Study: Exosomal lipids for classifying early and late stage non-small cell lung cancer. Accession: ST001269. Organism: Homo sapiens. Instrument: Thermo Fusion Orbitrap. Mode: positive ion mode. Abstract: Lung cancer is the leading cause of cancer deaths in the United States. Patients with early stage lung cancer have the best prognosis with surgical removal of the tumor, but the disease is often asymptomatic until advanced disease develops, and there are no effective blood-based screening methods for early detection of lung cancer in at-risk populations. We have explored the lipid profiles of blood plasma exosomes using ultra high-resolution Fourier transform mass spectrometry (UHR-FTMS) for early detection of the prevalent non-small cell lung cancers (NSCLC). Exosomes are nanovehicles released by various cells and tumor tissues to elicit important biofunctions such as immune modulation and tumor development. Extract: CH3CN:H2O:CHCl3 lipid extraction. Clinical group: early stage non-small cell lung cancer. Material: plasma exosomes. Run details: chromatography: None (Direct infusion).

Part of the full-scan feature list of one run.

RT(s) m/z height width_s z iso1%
70 902.817 7.1e5 22 - -
70 836.616 4.3e5 32 - -
70 904.824 1.7e5 32 - -
70 745.557 1.7e5 108 - -
76 874.786 2.3e6 33 - -
76 173.449 2.5e5 38 - -
76 1022.770 1.5e5 54 - -
76 717.404 1.4e5 22 - -
76 834.754 1.2e5 27 - -
76 499.807 1.2e5 38 - -
81 880.745 2.3e5 371 - -
81 689.559 1.3e5 38 - -
86 808.585 1.8e6 44 - -
86 503.325 1.0e6 49 - -
86 900.801 8.2e5 38 - -
86 566.889 2.1e5 91 - -
86 848.539 2.0e5 178 - -
86 701.409 1.5e5 76 - -
86 394.754 1.4e5 70 - -
86 463.150 1.4e5 59 - -
86 774.601 1.4e5 32 - -
86 743.578 1.3e5 54 - -
92 417.218 2.6e5 43 - -
92 1334.020 2.2e5 301 1 94
92 430.914 1.6e5 54 - -
92 796.585 1.6e5 43 - -
92 316.175 1.3e5 65 - -
92 551.632 1.1e5 38 - -
97 768.537 1.7e5 97 - -
97 429.260 1.2e5 43 - -
103 904.828 2.4e5 183 - -
103 645.558 1.6e5 48 - -
103 446.120 1.5e5 76 - -
103 431.388 1.3e5 48 - -
108 420.276 1.7e5 65 - -
108 372.101 1.7e5 71 - -
113 362.799 2.0e5 91 - -
113 523.359 1.6e5 108 - -
119 569.460 3.8e5 86 - -
119 1320.158 2.1e5 285 - -
119 518.321 2.1e5 75 - -
119 767.578 1.8e5 151 - -
119 666.464 1.7e5 65 - -
119 556.367 1.7e5 285 - -
119 459.270 1.7e5 97 - -
119 573.440 1.7e5 118 - -
119 640.393 1.6e5 65 - -
119 284.258 1.6e5 54 - -
119 774.601 1.5e5 48 - -
119 642.610 1.4e5 43 - -
124 810.601 4.0e6 81 - -
124 874.786 3.0e6 113 - -
124 503.325 1.2e6 48 - -
124 764.574 9.4e5 86 - -
124 350.207 2.1e5 253 - -
124 702.563 2.0e5 344 - -
124 318.218 2.0e5 97 - -
124 301.205 1.7e5 27 - -
124 484.436 1.5e5 91 - -
124 397.201 1.5e5 172 - -
124 1332.085 1.4e5 70 - -
124 366.373 1.4e5 103 - -
124 298.274 1.4e5 118 - -
124 671.471 1.3e5 54 - -
129 757.622 1.6e5 210 - -
129 723.601 1.5e5 75 - -
129 717.404 1.4e5 118 - -
129 293.209 1.4e5 75 - -
135 389.254 2.2e5 113 - -
135 293.191 1.6e5 81 - -
135 688.603 1.5e5 102 - -
135 719.649 1.3e5 70 - -
140 635.456 1.4e5 32 - -
146 850.542 1.9e5 188 - -
146 782.558 1.9e5 156 - -
146 996.600 1.8e5 108 - -
146 1096.691 1.7e5 113 - -
156 670.510 2.0e5 145 - -
156 797.625 1.8e5 129 - -
156 517.903 1.8e5 91 - -
156 221.117 1.6e5 91 - -
156 810.557 1.3e5 59 - -
162 779.593 2.4e5 81 - -
162 933.729 1.7e5 48 - -
162 924.801 1.5e5 119 - -
162 627.385 1.4e5 48 - -
167 904.832 3.2e5 161 - -
167 649.466 2.2e5 274 - -
167 488.301 1.9e5 339 - -
167 278.687 1.9e5 161 - -
167 310.310 1.5e5 145 - -
172 446.238 1.8e5 75 - -
172 431.388 1.4e5 65 - -
178 808.585 1.9e6 91 - -
178 503.325 1.2e6 43 - -
178 742.575 3.0e5 414 - -
178 610.325 2.0e5 403 - -
178 321.315 1.8e5 210 - -
178 838.632 1.7e5 124 - -
178 714.618 1.6e5 54 - -
